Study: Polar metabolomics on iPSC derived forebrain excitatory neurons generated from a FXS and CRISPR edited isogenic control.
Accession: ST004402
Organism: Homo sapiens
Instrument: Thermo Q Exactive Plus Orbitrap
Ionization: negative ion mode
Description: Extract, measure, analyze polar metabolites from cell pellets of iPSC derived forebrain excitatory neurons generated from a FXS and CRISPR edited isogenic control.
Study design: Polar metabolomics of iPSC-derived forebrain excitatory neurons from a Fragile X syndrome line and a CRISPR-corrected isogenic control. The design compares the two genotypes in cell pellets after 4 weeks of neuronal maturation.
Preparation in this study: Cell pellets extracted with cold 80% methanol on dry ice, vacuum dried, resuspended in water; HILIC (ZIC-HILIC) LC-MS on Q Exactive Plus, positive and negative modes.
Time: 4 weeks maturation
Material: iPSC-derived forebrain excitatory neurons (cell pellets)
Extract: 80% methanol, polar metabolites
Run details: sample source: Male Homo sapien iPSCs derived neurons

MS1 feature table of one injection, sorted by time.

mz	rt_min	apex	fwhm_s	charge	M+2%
110.071	8.46	5.7e4	38	-	-
126.019	8.46	5.2e4	36	-	-
145.043	8.46	5.2e4	10	-	-
212.057	8.46	5.2e4	13	-	-
132.039	8.46	5.2e4	12	-	-
189.041	8.46	4.7e4	29	-	-
167.057	8.46	4.6e4	43	-	-
220.084	8.46	4.5e4	10	-	-
122.071	8.46	4.3e4	14	-	-
172.070	8.46	3.9e4	6	-	-
643.199	8.46	3.7e4	12	1	-
627.222	8.46	3.6e4	12	-	-
224.057	8.46	3.6e4	12	-	-
115.029	8.46	3.5e4	10	-	-
242.068	8.46	3.5e4	4	-	-
460.110	8.47	3.6e4	12	-	-
361.087	8.49	5.3e4	11	1	-
145.076	8.49	4.8e4	6	-	-
147.067	8.51	1.9e5	10	-	-
291.131	8.51	7.2e4	12	-	-
135.030	8.51	7.0e4	23	-	-
296.086	8.51	5.8e4	13	-	-
104.024	8.51	5.7e4	16	-	-
176.046	8.51	4.9e4	13	-	-
313.099	8.51	3.5e4	16	1	-
188.047	8.53	3.5e4	13	-	-
299.097	8.54	2.5e5	12	1	-
135.019	8.56	3.7e4	7	-	-
113.034	8.58	2.5e5	16	-	-
90.970	8.58	2.0e5	66	-	-
207.036	8.58	1.0e5	23	-	-
117.055	8.58	4.0e4	19	-	-
378.089	8.59	4.6e4	14	-	-
496.179	8.61	1.8e5	13	1	5
170.045	8.61	1.4e5	14	-	-
74.992	8.61	7.9e4	48	-	-
216.023	8.61	5.3e4	10	-	-
153.028	8.61	4.9e4	14	-	-
363.091	8.61	4.8e4	10	-	-
285.082	8.61	4.0e4	8	-	-
